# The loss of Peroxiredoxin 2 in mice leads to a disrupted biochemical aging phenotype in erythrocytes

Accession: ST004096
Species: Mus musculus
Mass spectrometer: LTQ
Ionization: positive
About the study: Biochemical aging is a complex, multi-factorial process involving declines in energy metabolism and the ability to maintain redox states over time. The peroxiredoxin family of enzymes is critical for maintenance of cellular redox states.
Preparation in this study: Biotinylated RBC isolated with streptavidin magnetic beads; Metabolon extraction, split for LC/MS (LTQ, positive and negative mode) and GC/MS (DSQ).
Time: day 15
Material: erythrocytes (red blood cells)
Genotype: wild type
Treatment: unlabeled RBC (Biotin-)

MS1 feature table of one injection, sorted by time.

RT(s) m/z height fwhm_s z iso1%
78 556.1 1.5e4 1 1 22
78 237.1 1.1e4 4 - -
78 329.2 8.6e3 7 - -
79 336.1 9.1e3 2 - -
79 410.8 6.9e3 2 - -
79 522.9 6.5e3 3 - -
79 248.1 3.5e4 2 - -
79 131.1 3.1e4 3 - -
79 424.1 2.8e4 3 1 13
79 126.1 2.1e4 4 - -
79 698.2 1.8e4 2 - -
79 117.1 1.6e4 10 - -
79 116.2 1.5e4 11 - -
79 259.1 1.4e4 3 - -
79 190.1 1.3e4 6 - -
79 113.2 1.1e4 4 - -
79 274.1 1.1e4 4 - -
79 232.1 1.0e4 3 - -
79 242.2 1.0e4 8 - -
79 245.1 9.6e3 6 - -
79 112.2 7.2e3 3 - -
79 284.1 6.7e3 6 - -
79 257.1 6.6e3 13 - -
80 122.2 1.3e4 4 - -
80 253.1 6.8e3 8 - -
80 292.1 2.6e4 2 1 32
80 189.2 2.6e4 4 - -
80 397.1 2.2e4 2 1 43
80 316.4 1.2e4 3 1 31
80 410.2 1.0e4 2 - -
80 387.6 9.2e3 2 - -
80 335.3 7.2e3 2 - -
80 398.9 7.1e3 3 - -
80 714.0 6.7e3 3 - -
81 704.7 4.4e4 2 - -
81 366.0 3.2e4 1 - -
81 400.2 3.0e4 2 - -
81 355.1 2.9e4 2 1 12
81 503.8 1.6e4 2 - -
81 706.5 1.5e4 2 - -
81 326.3 1.5e4 2 - -
81 580.0 1.5e4 2 1 30
81 359.5 1.4e4 3 - -
81 246.0 1.3e4 7 - -
81 354.2 1.0e4 3 - -
81 299.1 9.2e3 9 - -
81 435.2 7.5e3 2 1 30
81 340.2 6.9e3 3 - -
81 336.7 3.0e4 2 1 16
81 320.0 2.4e4 2 - -
81 666.0 2.0e4 3 1 34
81 321.1 1.6e4 4 - -
81 338.4 1.3e4 3 - -
81 641.5 1.0e4 2 - -
81 419.1 1.0e4 11 - -
81 672.1 6.6e3 2 - -
82 184.1 2.2e4 9 - -
82 359.2 1.7e4 2 - -
82 263.1 8.0e3 5 - -
82 403.1 7.1e3 3 - -
82 254.1 6.9e3 10 - -
82 314.1 1.2e4 6 - -
82 244.1 1.1e4 8 - -
82 635.3 6.6e3 3 - -
82 241.2 3.8e4 8 - -
82 150.1 2.9e4 9 - -
82 280.0 1.3e4 5 - -
83 266.1 7.2e3 4 - -
83 262.1 3.7e4 2 - -
83 388.2 2.7e4 2 - -
83 233.2 1.1e4 9 - -
83 775.2 1.1e4 2 1 28
84 164.0 3.1e4 9 - -
84 260.0 1.0e4 7 - -
84 238.1 5.0e4 2 - -
84 572.2 9.6e3 3 1 21
85 226.1 1.2e4 4 - -
85 328.1 1.0e4 4 - -
86 366.1 1.3e4 2 - -
86 288.1 9.0e3 5 - -
86 103.2 3.5e4 13 - -
86 146.1 3.2e4 5 - -
86 128.2 3.1e4 5 - -
86 116.1 2.8e4 4 - -
86 144.1 2.8e4 4 - -
86 100.2 2.6e4 8 - -
86 159.1 2.6e4 10 - -
86 104.2 2.5e4 8 - -
86 158.2 2.5e4 8 - -
86 119.1 2.3e4 10 - -
86 162.1 2.2e4 8 - -
86 176.1 2.1e4 5 - -
86 160.1 2.0e4 9 - -
86 110.1 1.8e4 2 - -
86 190.1 1.7e4 5 - -
86 111.2 1.7e4 4 - -
86 142.2 1.6e4 4 - -
86 206.1 1.6e4 9 - -
86 208.1 1.4e4 9 - -
86 120.2 1.3e4 4 - -
